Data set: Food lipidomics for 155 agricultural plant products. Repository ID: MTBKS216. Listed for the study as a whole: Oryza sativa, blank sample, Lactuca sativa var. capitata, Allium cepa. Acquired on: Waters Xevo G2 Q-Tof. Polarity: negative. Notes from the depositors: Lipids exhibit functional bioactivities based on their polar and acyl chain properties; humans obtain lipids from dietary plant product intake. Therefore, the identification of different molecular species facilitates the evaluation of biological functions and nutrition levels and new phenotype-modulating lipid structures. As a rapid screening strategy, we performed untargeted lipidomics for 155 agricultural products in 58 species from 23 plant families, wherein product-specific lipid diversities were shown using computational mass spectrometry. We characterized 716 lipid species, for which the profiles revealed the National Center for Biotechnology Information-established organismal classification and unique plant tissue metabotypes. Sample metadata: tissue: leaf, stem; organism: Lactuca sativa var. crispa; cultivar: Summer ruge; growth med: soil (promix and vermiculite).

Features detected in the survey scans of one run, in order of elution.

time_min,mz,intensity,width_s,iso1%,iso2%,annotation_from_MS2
0.08,162.840,7.2e2,3,-,-,
0.14,210.949,8.3e2,2,-,-,
0.22,178.843,1.1e3,2,-,-,
0.25,341.109,3.6e3,5,-,-,
0.25,339.051,1.1e3,2,-,-,
0.25,143.034,9.6e2,2,-,-,
0.26,128.961,1.1e3,2,-,-,
0.26,433.207,7.7e2,4,-,-,
0.26,179.057,2.0e3,4,12,-,
0.26,113.025,1.2e3,4,-,-,
0.26,581.168,9.8e2,4,25,-,
0.27,409.131,1.5e3,5,-,-,
0.27,161.046,7.2e2,3,-,-,
0.28,112.988,3.3e3,4,8,-,
0.28,257.082,1.8e3,6,-,-,
0.29,347.027,9.8e2,4,-,-,
0.29,173.009,1.0e4,3,10,-,
0.29,142.999,6.3e3,4,-,-,
0.29,137.024,5.4e3,5,8,-,
0.29,129.019,1.4e3,4,-,-,
0.29,347.021,1.1e3,4,-,-,
0.31,167.035,1.4e3,6,-,-,
0.31,175.026,7.6e2,4,-,-,
0.32,339.055,1.5e3,5,-,-,
0.32,425.088,9.1e2,5,-,-,
0.33,423.078,1.4e3,4,36,-,
0.33,176.845,1.1e3,4,-,-,
0.33,423.074,1.6e3,4,31,-,
0.33,178.843,1.5e3,18,-,-,
0.33,193.052,1.1e3,6,-,-,
0.33,409.125,1.3e3,3,-,-,
0.33,213.148,9.7e2,6,-,-,
0.35,421.208,9.9e2,6,-,-,
0.40,182.922,1.1e3,3,-,-,
0.40,180.923,1.3e3,3,-,-,
0.40,132.868,1.1e3,3,-,-,
0.42,134.866,8.3e2,4,-,-,
0.48,213.150,6.2e3,8,13,-,
0.63,178.842,9.4e2,2,-,-,
0.70,176.845,9.3e2,16,-,-,
0.72,178.841,1.4e3,3,-,-,
0.77,178.844,1.0e3,1,-,-,
0.83,162.840,7.7e2,3,-,-,
1.06,160.843,7.8e2,4,-,-,
1.10,187.862,8.5e2,1,-,-,
1.10,180.839,7.4e2,8,-,-,
1.19,162.842,7.7e2,3,-,-,
1.26,721.368,1.5e3,4,-,-,
1.28,311.170,1.4e3,3,29,-,
1.28,176.843,8.1e2,7,-,-,
1.35,160.843,8.6e2,4,-,-,
1.45,180.841,8.8e2,4,-,-,
1.46,257.177,2.6e3,4,-,-,
1.46,176.844,1.0e3,8,-,-,
1.49,513.312,2.1e3,2,34,-,
1.51,560.317,2.4e3,10,29,-,
1.54,325.187,2.3e3,4,-,-,
1.58,576.302,1.6e3,4,24,-,
1.59,559.313,7.5e3,10,-,-,
1.59,549.285,2.4e3,4,-,-,
1.59,551.285,9.3e2,6,-,-,
1.60,513.307,2.7e3,4,29,-,
1.71,476.279,1.1e3,5,-,-,
1.75,668.257,2.3e3,6,-,-,
1.75,543.386,1.9e3,5,-,-,
1.75,869.505,1.9e3,4,-,-,
1.75,397.065,1.7e3,6,-,-,
1.75,633.286,1.6e3,6,-,-,
1.75,180.842,9.1e2,5,-,-,
1.77,271.192,2.0e5,5,19,2,C15H27O4-
1.77,199.171,2.4e4,5,14,-,
1.77,339.201,2.4e3,7,-,-,
1.77,432.034,2.2e3,5,9,106,
1.77,424.082,1.2e3,5,-,-,
1.77,399.062,1.2e3,6,-,-,
1.77,670.246,9.3e2,5,-,-,
1.77,492.048,8.6e2,6,-,-,
1.78,485.283,3.6e4,5,37,7,
1.86,176.843,9.4e2,3,-,-,
1.92,452.278,1.0e3,2,-,-,
1.93,178.842,1.8e3,52,-,-,
2.03,199.170,3.0e3,4,-,-,
2.04,285.207,3.1e4,4,21,-,
2.04,103.040,2.1e3,4,-,-,
2.05,658.411,1.2e3,2,32,-,
2.06,915.490,8.1e2,3,57,-,
2.11,768.442,1.3e3,4,67,-,
2.13,656.390,7.7e2,6,45,-,
2.15,493.295,7.3e3,4,25,6,
2.17,610.372,6.6e3,5,33,-,
2.20,494.293,9.9e2,2,-,-,
2.22,176.843,1.1e3,12,-,-,
2.25,180.840,9.6e2,2,-,-,
2.25,748.484,7.2e2,4,-,-,
2.26,176.843,1.0e3,6,-,-,
2.27,109.040,7.7e2,5,-,-,
2.27,660.423,3.7e3,2,40,8,
2.29,299.223,1.3e4,4,21,3,
2.29,227.202,1.0e3,4,-,-,
2.33,770.454,5.2e3,3,44,-,
2.33,743.414,1.7e3,3,47,43,
2.33,753.442,4.6e3,3,47,-,
2.34,676.416,1.1e3,4,-,-,
2.34,629.387,8.8e2,3,-,-,
2.35,676.424,9.5e2,2,-,-,
2.35,688.414,8.9e2,3,-,-,
2.35,746.456,7.6e2,6,-,-,
2.36,765.450,8.8e2,3,-,-,
2.37,277.217,2.2e3,3,-,-,
2.38,659.408,1.1e3,3,-,-,
2.39,658.411,3.0e3,4,-,-,
2.40,645.418,1.3e3,1,-,-,
2.41,607.401,8.5e2,3,16,-,
2.41,645.415,1.6e3,3,-,-,
2.42,782.457,3.3e3,3,55,-,
2.43,160.845,7.6e2,2,-,-,
2.44,180.840,8.9e2,10,-,-,
2.46,636.424,5.8e3,3,36,6,
2.49,746.462,4.9e3,3,48,11,
2.51,605.382,7.8e2,3,-,-,
2.53,176.843,1.2e3,11,-,-,
2.53,652.418,2.0e3,4,-,-,
2.54,313.239,2.9e3,3,20,-,
2.54,664.419,1.2e3,3,-,-,
2.55,755.448,1.1e3,4,-,-,
2.57,634.411,3.7e3,5,-,-,
2.59,796.478,1.3e3,4,-,-,
2.59,635.412,1.7e3,3,-,-,
2.59,872.534,1.3e3,4,-,-,
2.60,851.509,1.0e3,3,-,-,
2.62,784.478,8.3e3,3,39,-,
2.66,279.233,2.9e3,3,-,-,
2.70,998.573,8.7e2,3,-,-,
2.71,176.844,1.1e3,15,-,-,
2.71,997.575,1.1e3,2,-,-,
2.71,731.452,1.3e3,3,-,-,
2.75,180.839,8.6e2,9,-,-,
2.75,848.525,8.3e2,5,-,-,
2.76,327.254,3.9e3,3,-,-,
2.77,757.467,8.4e2,2,-,-,
2.79,760.477,8.5e3,4,44,13,C39H71NO11P-
2.79,798.493,2.3e3,4,54,12,
2.88,176.845,1.1e3,2,-,-,
2.88,255.234,2.0e3,3,-,-,
2.88,671.467,7.6e2,3,-,-,
2.89,840.545,7.9e2,4,-,-,
2.89,856.536,2.2e3,3,-,-,
2.90,840.532,7.1e2,3,-,-,
2.93,828.496,7.2e2,2,-,-,
2.94,774.496,3.4e3,3,44,16,
2.94,841.497,1.2e3,2,41,-,
2.95,827.498,1.1e3,3,-,-,
2.95,835.522,4.0e3,5,-,-,
2.95,805.506,9.0e2,3,43,23,
2.96,789.518,1.2e3,5,-,-,
2.96,851.517,1.6e3,3,-,-,
2.96,787.502,8.4e2,4,-,-,
2.96,836.524,2.0e3,5,35,-,
2.96,852.513,1.6e3,5,-,-,
2.96,833.504,9.8e2,6,-,-,
2.97,825.492,1.7e3,5,58,-,
2.99,341.271,1.3e3,3,-,-,
2.99,671.460,8.6e2,3,-,-,
3.05,840.543,1.6e3,3,-,-,
3.06,823.471,1.2e3,3,-,-,
3.06,841.550,7.7e2,3,-,-,
3.07,195.811,9.0e2,9,-,-,
3.09,858.552,4.7e3,4,53,21,
3.09,842.558,1.5e3,4,55,-,
3.09,811.472,1.3e3,2,-,-,
3.11,197.808,1.1e3,26,-,-,
3.12,816.541,1.1e3,4,32,25,
3.13,735.484,8.3e2,3,30,-,
3.13,178.842,1.6e3,33,-,-,
3.15,609.391,2.3e3,3,-,-,
3.15,734.476,1.5e3,5,-,-,
3.16,619.423,8.8e3,4,40,8,
3.19,355.288,3.1e3,5,36,-,
3.20,837.485,1.1e5,5,50,22,
3.21,935.451,1.8e3,6,41,-,
3.21,176.842,1.2e3,21,-,-,
3.22,834.552,2.7e3,5,69,-,
3.22,787.472,1.0e3,5,42,-,
3.22,854.485,7.4e2,3,22,-,
3.23,853.493,1.2e3,4,-,-,
3.24,953.553,1.3e3,4,67,-,
3.25,607.421,7.1e3,4,31,-,
3.25,763.458,7.2e2,6,41,-,
3.26,597.395,1.3e3,3,-,-,
3.28,818.547,8.2e2,8,-,-,
3.30,619.422,1.7e4,4,43,-,
3.30,813.484,1.0e4,4,47,17,
3.30,610.398,9.2e2,4,-,-,
3.32,736.493,9.3e3,4,-,-,PE 36:5; C41H72NO8P [M-H]-
3.32,765.467,2.1e3,6,-,-,
3.32,738.497,9.7e2,5,-,-,
3.33,633.436,1.8e3,5,-,-,
3.34,283.264,3.2e3,3,-,-,
3.34,824.548,2.0e3,3,49,-,
3.34,611.402,1.7e3,5,-,-,
3.36,967.566,1.6e3,5,48,-,
3.37,839.499,4.2e4,4,51,22,
3.37,801.488,2.6e3,6,60,18,
3.37,771.519,7.5e2,7,-,-,
3.39,621.437,2.6e4,6,38,12,
3.40,855.503,6.5e3,5,51,16,PI 36:5; C45H77O13P [M-H]-
3.40,611.410,3.3e3,5,34,44,
3.40,635.453,8.5e2,7,-,-,
3.42,789.489,1.4e3,6,55,-,
3.43,955.560,9.9e2,4,-,-,
3.43,805.486,9.1e2,4,64,-,
3.43,695.466,8.3e2,5,-,-,
3.46,738.509,1.7e4,4,49,-,C41H74NO8P [M-H]-
3.46,865.519,2.2e3,3,-,-,
3.48,705.452,1.3e4,6,41,-,*OCC(COP(=O)(O)OC)O* with * = 2 chains; 36:6 in total; C40H67O8P [M-H]-
3.48,767.485,1.7e3,6,71,-,
3.51,981.579,1.7e5,6,60,20,
3.51,815.499,1.1e5,7,50,22,
3.51,935.573,1.4e4,7,59,-,
3.51,1557.974,3.7e3,6,-,-,
3.51,998.573,2.6e3,8,38,-,
3.51,1559.981,2.0e3,7,-,-,
3.54,741.472,7.5e4,5,44,-,
3.54,841.517,8.5e3,5,-,-,
3.54,831.505,4.3e3,8,43,20,
3.58,355.323,1.1e3,11,-,-,
3.60,822.531,1.9e4,7,48,9,PC 36:6; C44H76NO8P [M+HCOO]-
3.60,791.500,4.4e3,11,46,-,
3.60,383.317,4.2e3,9,-,-,
3.60,1486.968,1.9e3,3,-,-,
3.61,743.488,4.3e4,11,44,11,PG 34:3; C40H73O10P [M-H]-
3.61,734.478,1.0e4,5,41,8,PE 36:6; C41H70NO8P [M-H]-
3.61,957.581,6.0e3,5,-,-,
3.61,806.518,9.9e2,8,-,-,
3.61,772.513,7.9e2,7,-,-,
3.61,109.039,7.7e2,9,-,-,
3.63,1488.981,4.0e3,10,49,-,
3.65,707.468,4.7e4,7,44,12,C40H68O8P-
3.65,1550.068,2.3e3,6,-,-,
3.65,1451.951,2.1e3,7,-,-,
3.65,766.523,1.4e3,10,48,-,
3.65,1453.966,7.8e2,7,-,-,
3.69,817.516,1.8e4,6,51,-,
3.69,669.447,1.3e3,10,-,-,
3.73,681.451,8.7e3,6,38,-,C38H66O8P-
3.73,835.529,6.8e3,8,-,-,
3.73,984.600,4.6e3,6,-,-,
3.73,798.528,2.4e3,8,-,-,
3.76,819.526,4.4e5,6,51,17,
3.76,833.537,1.4e4,10,-,-,
3.76,1595.053,6.6e3,10,-,-,
3.76,837.525,2.6e3,14,-,-,
3.76,810.504,1.4e3,8,-,-,
3.79,824.545,2.3e4,10,45,-,PC 36:5; C44H78NO8P [M+HCOO]-
3.79,773.520,6.5e3,6,-,-,
3.79,277.217,2.0e3,12,-,-,
3.79,844.535,1.8e3,8,-,-,
3.79,794.523,1.6e3,15,-,-,
3.82,745.503,3.4e4,8,46,-,PG 34:2; C40H75O10P [M-H]-
3.82,683.466,2.5e4,8,41,-,*OCC(COP(=O)(O)OC)O* with * = 2 chains; 34:3 in total; C38H69O8P [M-H]-
3.82,737.497,8.9e3,12,24,-,
3.82,1521.039,3.7e3,14,-,-,
3.82,1492.014,2.5e3,10,-,-,
3.82,1455.983,1.9e3,6,84,-,
3.82,1430.967,1.6e3,6,-,-,
3.82,671.461,1.3e3,18,-,-,
3.86,959.594,4.4e4,8,59,-,
3.86,709.482,3.1e4,8,43,11,*OCC(COP(=O)(O)OC)O* with * = 2 chains; 36:4 in total; C40H71O8P [M-H]-
3.86,719.487,1.0e4,6,48,-,C38H73O10P [M-H]-
3.86,913.590,4.4e3,6,-,-,
3.86,1467.006,1.1e3,10,-,-,
3.86,671.472,9.8e2,10,-,-,
3.86,973.615,9.5e2,6,78,-,
3.89,761.561,1.5e4,12,-,-,
3.89,795.524,5.5e3,8,-,-,
3.89,777.552,2.0e3,10,59,-,
3.89,1429.983,1.1e3,18,-,-,
3.89,812.516,7.1e2,18,-,-,
3.92,723.506,1.4e3,8,51,-,
3.96,800.546,3.8e4,8,50,13,PC 34:3; C42H78NO8P [M+HCOO]-
3.96,721.503,9.2e3,8,-,-,PG 32:0; C38H75O10P [M-H]-
3.96,383.357,1.5e3,11,-,-,
3.96,788.543,1.3e3,11,-,-,
3.96,1489.027,9.3e2,12,-,-,
3.99,826.560,4.0e4,8,49,-,
3.99,712.493,2.2e4,8,39,-,PE 34:3; C39H72NO8P [M-H]-
3.99,821.542,1.9e4,8,53,16,
3.99,1463.024,2.7e3,8,44,-,
3.99,1494.050,8.4e2,6,-,-,
4.02,685.482,4.7e4,7,44,11,C38H70O8P-
4.02,738.509,3.9e4,7,44,9,PE 36:4; C41H74NO8P [M-H]-
4.02,747.519,6.5e3,7,53,-,
4.02,861.551,2.2e3,7,53,-,
4.02,1371.970,2.1e3,12,-,-,
4.02,700.486,1.7e3,13,-,-,
4.02,767.535,9.1e2,7,27,-,
4.02,1521.073,7.2e2,9,-,-,
4.06,776.542,1.4e3,12,-,-,
4.06,1479.053,7.7e2,7,-,-,
4.08,961.611,2.4e4,6,55,20,
4.08,711.499,5.2e3,8,-,-,
4.08,848.563,8.5e2,5,-,-,
4.10,688.493,1.4e3,11,39,-,
4.10,872.598,1.0e3,9,-,-,
4.12,987.628,5.1e3,4,43,25,
4.12,852.576,1.1e3,12,-,-,
4.12,764.528,8.0e2,4,-,-,
4.14,773.538,1.7e3,7,40,-,
4.14,814.554,8.0e2,10,-,-,
4.15,802.561,6.5e4,8,48,15,
4.15,797.545,8.9e3,5,-,-,
4.15,1560.123,2.6e3,4,82,36,
4.15,742.543,1.9e3,8,-,-,
4.15,816.575,1.5e3,5,-,-,
4.15,743.536,1.3e3,6,-,-,
4.18,1467.041,1.8e3,8,29,26,
4.19,714.509,6.8e4,6,44,10,PE 34:2; C39H74NO8P [M-H]-
4.19,1472.071,2.8e3,6,72,34,
4.19,1268.002,1.2e3,4,-,-,
4.21,823.559,8.3e3,6,59,17,
4.21,1493.065,2.4e3,4,92,-,
4.21,1430.024,2.4e3,6,90,-,
4.23,840.554,9.5e2,10,-,-,
4.23,1498.078,8.8e2,7,82,50,
4.27,828.575,9.5e3,13,48,-,
4.29,740.523,8.5e3,8,54,-,C41H76NO8P [M-H]-
4.29,687.498,7.2e3,7,37,-,
4.32,749.534,6.5e3,5,-,-,C40H79O10P [M-H]-
4.32,176.844,1.5e3,12,-,-,
4.32,819.550,1.0e3,6,-,-,
4.32,745.499,9.1e2,6,-,-,
4.32,967.507,9.0e2,6,-,-,
4.35,829.582,4.0e3,14,33,-,
4.35,180.839,1.0e3,10,-,-,
4.35,792.539,7.8e2,11,-,-,
4.35,827.575,7.2e2,14,-,-,
4.36,713.514,5.6e3,8,-,-,
4.36,790.538,1.4e3,7,-,-,
4.36,782.533,8.9e2,7,36,-,
4.38,766.538,2.2e3,8,71,-,
4.39,799.558,7.0e3,5,59,19,
4.39,854.588,1.7e3,6,51,-,
4.41,816.563,2.4e3,6,59,-,
4.41,685.486,7.3e2,5,-,-,
4.41,989.640,4.0e3,5,77,22,
4.41,728.520,1.4e3,1,48,-,
4.44,968.509,3.5e3,7,-,-,
4.44,991.529,1.4e3,8,74,-,
4.46,951.514,1.8e5,5,75,44,
4.46,965.529,4.6e3,5,75,50,
4.46,951.771,1.7e3,5,-,-,
4.46,941.486,1.4e3,8,85,-,
4.47,1002.538,7.5e2,6,-,-,
4.48,969.509,2.0e3,7,79,-,
4.50,990.538,2.3e3,8,-,-,
4.50,995.543,2.1e3,6,87,-,
4.50,989.539,2.0e3,7,-,-,
4.50,1057.577,1.9e3,6,63,35,
4.50,943.483,1.1e3,9,-,-,
4.53,804.575,7.8e3,11,47,15,
4.53,739.537,1.0e3,4,-,-,
4.54,803.564,1.5e3,9,-,-,
4.56,825.570,3.0e3,5,-,-,
4.56,739.526,1.1e3,8,54,-,
4.57,1011.537,3.0e3,5,93,54,
4.57,806.586,1.0e3,10,-,-,
4.57,475.380,1.9e3,3,-,-,
4.57,821.567,8.4e2,8,-,-,
4.57,800.545,7.1e2,4,-,-,
4.60,742.540,6.7e3,5,42,16,
4.61,584.525,9.6e2,5,29,-,
4.64,830.593,1.2e4,8,49,17,PC 36:2; C44H84NO8P [M+HCOO]-
4.64,768.556,2.6e3,4,41,-,
4.64,770.575,9.3e2,5,32,-,
4.66,367.359,5.7e3,4,29,-,
4.66,581.529,2.4e3,4,-,-,
4.66,801.567,1.0e3,4,-,-,
4.67,847.583,7.4e2,5,-,-,
4.68,820.567,1.0e3,8,-,-,
4.68,858.624,7.4e2,7,49,-,
4.69,582.531,1.0e3,4,-,-,
4.72,687.551,2.0e3,5,43,-,
4.72,670.565,1.8e3,4,44,-,
4.72,624.557,1.3e3,5,33,-,
4.72,990.540,1.2e3,4,85,50,
4.72,662.535,9.3e2,3,46,-,
4.72,1011.521,8.4e2,4,-,-,
4.72,941.488,8.4e2,2,-,-,
4.72,109.036,8.1e2,3,-,-,
4.72,951.515,2.3e4,4,71,47,
4.72,969.515,1.2e3,5,-,-,
4.72,661.541,1.0e3,4,-,-,
4.73,968.511,1.2e3,5,-,-,
4.73,624.562,9.8e2,4,-,-,
4.74,955.513,8.5e2,5,-,-,
4.77,741.546,1.4e3,5,68,-,
4.78,741.539,2.0e3,9,-,-,
4.80,860.650,1.7e4,5,47,15,C47H90NO12-
4.80,814.641,8.8e3,5,48,11,
4.80,912.611,1.6e3,7,-,-,
